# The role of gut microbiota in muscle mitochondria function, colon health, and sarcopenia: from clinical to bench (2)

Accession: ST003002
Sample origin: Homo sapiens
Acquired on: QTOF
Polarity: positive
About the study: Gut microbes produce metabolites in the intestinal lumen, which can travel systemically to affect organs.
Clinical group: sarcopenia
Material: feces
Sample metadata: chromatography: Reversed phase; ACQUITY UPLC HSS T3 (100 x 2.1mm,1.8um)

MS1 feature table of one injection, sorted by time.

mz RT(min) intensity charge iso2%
180.978 12.51 1.7e3 - -
80.948 12.51 3.0e2 - -
259.939 12.53 3.9e2 - -
80.948 12.56 2.5e2 - -
107.967 12.59 4.9e2 - -
100.076 12.59 4.2e2 - -
187.064 12.60 4.7e2 - -
102.969 12.62 4.0e2 - -
98.961 12.62 4.0e2 - -
175.028 12.63 3.4e2 - -
86.061 12.64 4.2e2 - -
218.925 12.74 3.2e2 - -
136.922 12.76 1.5e3 - -
177.948 12.79 1.8e3 - -
194.963 12.79 4.2e2 - -
142.938 12.79 5.6e2 - -
218.974 12.84 3.9e2 - -
74.932 12.90 3.2e2 - -
87.938 12.93 6.3e2 - -
116.437 12.94 5.4e2 - -
130.966 12.94 3.4e2 - -
108.452 12.95 3.4e2 - -
234.891 12.96 2.9e2 - -
136.950 12.99 2.5e2 - -
218.974 13.01 2.9e2 - -
144.982 13.02 8.2e2 - -
91.015 13.03 3.7e2 - -
90.935 13.07 4.3e2 - -
158.937 13.07 3.0e2 - -
186.034 13.07 2.9e2 - -
130.966 13.11 3.1e2 - -
85.943 13.16 2.9e2 - -
81.938 13.18 4.1e2 - -
200.022 13.19 3.6e2 - -
126.998 13.19 3.3e2 - -
71.930 13.19 2.7e2 - -
61.526 13.23 3.3e2 - -
160.949 13.23 3.5e2 - -
158.020 13.25 2.6e2 - -
116.928 13.26 2.7e2 - -
81.938 13.29 3.3e2 - -
91.015 13.30 3.5e2 - -
140.951 13.32 4.7e2 - -
205.988 13.34 2.7e2 - -
142.938 13.35 2.6e2 - -
101.008 13.36 2.9e2 - -
131.974 13.37 3.0e2 - -
71.930 13.38 2.3e2 - -
86.061 13.40 4.2e2 - -
100.076 13.40 3.3e2 - -
100.973 13.41 3.5e2 - -
116.928 13.43 3.7e2 - -
116.437 13.43 3.5e2 - -
350.901 13.43 2.8e2 - -
233.004 13.43 2.6e2 - -
100.957 13.44 4.1e2 - -
99.925 13.46 2.7e2 - -
113.951 13.46 2.6e2 - -
137.987 13.48 2.7e2 - -
170.982 13.48 3.1e2 - -
80.948 13.48 3.0e2 - -
85.944 13.50 2.6e2 - -
81.938 13.53 3.2e2 - -
116.437 13.54 2.8e2 - -
67.936 13.54 2.6e2 - -
84.081 13.54 2.6e2 - -
338.967 13.55 3.1e2 - -
100.076 13.56 3.2e2 - -
131.974 13.57 4.4e2 - -
116.928 13.58 3.0e2 - -
130.966 13.62 4.0e2 - -
240.987 13.63 2.8e2 - -
71.930 13.63 2.7e2 - -
81.070 13.64 3.3e2 - -
233.004 13.66 3.6e2 - -
129.957 13.66 2.6e2 - -
90.948 13.67 2.8e2 - -
288.908 13.67 2.5e2 - -
87.938 13.69 4.5e2 - -
131.974 13.69 3.7e2 - -
118.910 13.69 3.2e2 - -
116.927 13.69 2.8e2 - -
61.527 13.70 3.9e2 - -
148.977 13.70 2.5e2 - -
350.902 13.71 3.4e2 - -
143.994 13.71 2.6e2 - -
86.061 13.78 3.4e2 - -
170.982 13.81 2.5e2 - -
205.987 13.84 3.3e2 - -
184.045 13.84 3.2e2 - -
71.930 13.84 2.6e2 - -
130.966 13.90 3.2e2 - -
127.074 13.90 2.8e2 - -
80.948 13.92 3.6e2 - -
240.987 13.92 3.2e2 - -
